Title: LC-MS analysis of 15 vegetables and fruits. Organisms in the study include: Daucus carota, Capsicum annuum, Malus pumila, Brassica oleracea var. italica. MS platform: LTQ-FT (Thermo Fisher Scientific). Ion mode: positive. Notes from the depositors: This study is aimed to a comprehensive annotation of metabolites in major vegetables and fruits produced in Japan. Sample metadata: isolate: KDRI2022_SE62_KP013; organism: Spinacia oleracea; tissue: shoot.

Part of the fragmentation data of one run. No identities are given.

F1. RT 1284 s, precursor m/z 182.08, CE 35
135.91	25%;
164.89	100%

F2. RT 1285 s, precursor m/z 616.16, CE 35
355.09	8%;
356.06	13%;
357.07	53%;
358.10	55%;
412.15	5%;
469.19	6%;
485.54	10%;
486.18	28%;
487.12	100%;
541.20	5%;
598.21	30%

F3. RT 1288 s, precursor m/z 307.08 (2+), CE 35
129.85	86%;
131.01	17%;
178.95	16%;
242.95	22%;
243.64	12%;
270.21	36%;
276.14	52%;
290.17	4%;
299.20	100%;
355.09	35%;
356.03	45%;
357.17	31%;
409.19	5%;
410.07	8%;
484.09	12%;
485.17	43%;
486.20	23%;
539.24	9%;
540.26	7%

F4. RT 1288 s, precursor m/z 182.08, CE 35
135.93	25%;
164.91	100%

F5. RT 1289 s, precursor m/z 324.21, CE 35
268.09	100%

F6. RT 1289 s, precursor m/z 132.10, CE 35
85.84	100%

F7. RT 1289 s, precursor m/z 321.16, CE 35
131.94	36%;
171.88	6%;
190.00	100%;
204.94	5%;
302.92	53%;
311.84	5%

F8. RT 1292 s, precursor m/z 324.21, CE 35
268.12	100%

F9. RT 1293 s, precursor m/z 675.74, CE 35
318.16	17%;
323.32	22%;
402.01	44%;
409.74	14%;
420.22	16%;
529.32	10%;
542.54	17%;
544.01	33%;
546.04	100%;
559.28	23%;
582.22	21%;
584.87	25%;
586.09	21%;
629.72	12%;
631.05	26%;
657.21	57%

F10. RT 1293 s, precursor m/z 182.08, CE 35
135.93	24%;
164.92	100%

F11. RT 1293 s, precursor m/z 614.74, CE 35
355.08	44%;
356.07	47%;
357.15	19%;
467.05	4%;
484.08	30%;
485.06	100%;
486.18	27%;
596.12	23%;
597.19	8%

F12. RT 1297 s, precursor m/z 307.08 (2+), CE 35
129.91	95%;
242.63	31%;
269.63	39%;
275.59	44%;
298.63	94%;
355.08	100%;
356.12	8%;
381.01	8%;
409.10	13%;
484.08	64%;
485.18	5%;
538.15	16%

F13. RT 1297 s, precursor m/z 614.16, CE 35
355.09	40%;
356.04	53%;
467.18	6%;
484.05	29%;
485.13	100%;
539.15	4%;
596.17	33%

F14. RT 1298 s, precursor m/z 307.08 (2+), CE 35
129.89	100%;
130.84	6%;
242.61	37%;
260.75	5%;
269.63	39%;
275.58	46%;
298.51	83%;
299.26	18%;
355.06	99%;
356.15	13%;
381.06	6%;
409.10	13%;
484.11	63%;
485.09	11%;
538.14	16%

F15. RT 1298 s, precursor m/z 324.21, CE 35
268.06	100%

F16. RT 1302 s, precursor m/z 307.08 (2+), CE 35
129.99	92%;
242.47	24%;
243.09	6%;
269.51	32%;
270.19	7%;
275.54	42%;
298.57	86%;
355.03	100%;
356.09	10%;
381.01	5%;
409.15	12%;
484.11	58%;
485.13	5%;
538.18	11%

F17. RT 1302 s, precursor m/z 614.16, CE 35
355.12	43%;
356.12	56%;
467.15	5%;
484.09	31%;
485.19	100%;
596.18	17%

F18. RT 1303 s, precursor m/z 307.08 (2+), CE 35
129.90	100%;
178.99	5%;
242.68	36%;
269.65	37%;
275.66	54%;
298.62	86%;
299.61	4%;
355.11	94%;
356.13	11%;
381.09	6%;
409.15	12%;
484.08	62%;
485.13	13%;
538.24	16%

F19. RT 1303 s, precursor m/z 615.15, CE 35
355.10	11%;
356.07	8%;
357.17	78%;
411.15	9%;
468.00	5%;
485.05	11%;
486.09	100%;
540.30	6%;
597.16	25%

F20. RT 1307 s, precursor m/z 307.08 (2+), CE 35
129.85	95%;
242.59	42%;
269.59	41%;
275.55	51%;
298.53	88%;
299.17	15%;
355.08	100%;
356.13	10%;
381.05	6%;
409.09	13%;
484.13	67%;
485.16	9%;
538.15	15%

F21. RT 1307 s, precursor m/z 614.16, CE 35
355.05	46%;
356.03	55%;
467.28	9%;
484.19	39%;
485.18	100%;
596.21	29%

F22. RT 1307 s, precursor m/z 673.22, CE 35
366.04	22%;
368.04	35%;
400.07	46%;
415.23	16%;
416.51	17%;
448.00	8%;
526.04	12%;
533.12	24%;
536.12	9%;
540.59	10%;
544.15	100%;
555.54	7%;
568.06	14%;
637.04	19%;
655.04	43%;
664.27	13%

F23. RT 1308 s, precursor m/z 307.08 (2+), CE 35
129.86	100%;
130.92	5%;
178.85	5%;
242.65	35%;
269.64	36%;
275.60	44%;
298.66	95%;
355.09	94%;
356.23	11%;
381.01	7%;
409.09	14%;
484.11	67%;
485.19	12%;
538.09	17%

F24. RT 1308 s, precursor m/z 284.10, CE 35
151.92	100%

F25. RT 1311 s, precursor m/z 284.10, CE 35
151.91	100%

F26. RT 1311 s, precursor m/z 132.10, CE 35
85.86	100%

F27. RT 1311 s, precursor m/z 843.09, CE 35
539.28	45%;
812.61	100%

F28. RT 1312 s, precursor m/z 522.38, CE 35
250.35	23%;
259.08	5%;
282.98	18%;
337.28	11%;
363.34	8%;
369.89	11%;
389.24	22%;
390.41	22%;
391.04	100%;
396.03	39%;
399.19	28%;
417.28	37%;
420.14	44%;
424.03	15%;
430.06	27%;
440.74	24%;
452.41	23%;
469.34	19%;
476.32	25%;
477.42	20%;
504.16	46%;
505.06	27%

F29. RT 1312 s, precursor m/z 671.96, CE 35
226.01	66%;
308.66	37%;
320.30	76%;
324.29	88%;
442.34	18%;
482.93	45%;
494.08	40%;
543.00	16%;
556.28	100%;
596.21	57%;
635.24	37%;
654.24	37%

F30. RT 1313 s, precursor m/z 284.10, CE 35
151.89	100%

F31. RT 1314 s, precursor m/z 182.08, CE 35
135.95	25%;
164.91	100%

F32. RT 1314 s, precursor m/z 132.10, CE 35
85.85	100%

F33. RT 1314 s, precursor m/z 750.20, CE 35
554.94	73%;
569.14	92%;
570.77	100%;
634.13	43%;
652.47	41%;
686.24	72%;
705.08	89%;
713.70	36%;
733.41	50%

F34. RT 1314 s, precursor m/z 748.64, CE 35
405.68	47%;
457.91	38%;
476.11	33%;
481.73	18%;
520.39	100%;
556.92	32%;
568.11	31%;
603.12	21%;
629.68	27%;
704.37	37%;
729.72	31%

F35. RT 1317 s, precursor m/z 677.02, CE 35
366.92	14%;
404.63	33%;
446.60	23%;
448.23	16%;
465.01	17%;
504.33	73%;
520.36	16%;
545.10	24%;
548.01	64%;
575.96	100%;
641.13	42%;
660.28	62%

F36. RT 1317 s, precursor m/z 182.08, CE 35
135.95	25%;
164.90	100%

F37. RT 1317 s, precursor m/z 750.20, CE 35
396.04	29%;
538.49	21%;
569.07	40%;
618.86	37%;
651.31	42%;
652.08	100%;
678.12	50%;
703.88	36%;
730.45	37%

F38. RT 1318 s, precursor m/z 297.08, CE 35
281.06	100%

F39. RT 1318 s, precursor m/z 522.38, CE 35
247.04	9%;
274.20	11%;
282.12	23%;
283.39	7%;
304.15	8%;
337.05	21%;
341.22	7%;
347.22	35%;
356.69	31%;
370.74	14%;
390.96	100%;
393.26	18%;
397.20	18%;
424.09	9%;
442.45	16%;
447.73	25%;
460.28	16%;
474.46	8%;
475.73	35%;
486.03	11%;
492.65	23%;
504.42	18%;
505.12	19%

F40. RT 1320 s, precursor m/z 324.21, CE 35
268.12	100%

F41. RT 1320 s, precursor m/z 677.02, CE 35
346.03	100%;
548.03	70%;
601.88	73%;
646.99	44%

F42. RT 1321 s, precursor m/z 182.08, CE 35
135.94	26%;
164.91	100%

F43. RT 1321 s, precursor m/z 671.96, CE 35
236.01	25%;
250.05	18%;
295.29	23%;
319.06	25%;
365.70	19%;
397.90	21%;
411.87	33%;
457.05	17%;
525.31	36%;
532.67	25%;
542.61	89%;
567.16	43%;
582.09	20%;
596.52	72%;
625.26	34%;
634.02	100%;
636.47	43%;
638.72	44%;
646.08	51%;
652.71	13%

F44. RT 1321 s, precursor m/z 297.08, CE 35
279.08	6%;
281.03	100%

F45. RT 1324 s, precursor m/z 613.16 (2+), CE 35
355.14	74%;
466.02	5%;
484.20	100%;
595.15	20%

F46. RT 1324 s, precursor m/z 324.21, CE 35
268.10	100%

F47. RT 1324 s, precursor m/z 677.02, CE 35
231.05	11%;
314.84	20%;
335.06	13%;
343.25	12%;
501.53	14%;
554.83	14%;
572.37	36%;
587.11	40%;
612.70	8%;
630.59	75%;
631.28	59%;
659.11	100%

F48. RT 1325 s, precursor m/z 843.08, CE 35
368.50	30%;
699.45	100%;
704.06	7%

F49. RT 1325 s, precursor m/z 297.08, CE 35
281.07	100%

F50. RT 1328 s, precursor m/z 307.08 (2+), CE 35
129.90	100%;
242.65	32%;
269.64	36%;
275.54	52%;
276.16	5%;
289.17	6%;
298.51	100%;
299.16	13%;
355.10	100%;
356.06	10%;
380.92	7%;
409.06	13%;
484.08	67%;
485.16	8%;
538.12	14%

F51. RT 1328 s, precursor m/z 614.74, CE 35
355.05	46%;
356.13	45%;
357.12	38%;
410.09	5%;
467.11	19%;
484.11	41%;
485.10	100%;
486.24	33%;
569.90	8%;
596.26	19%;
597.25	8%
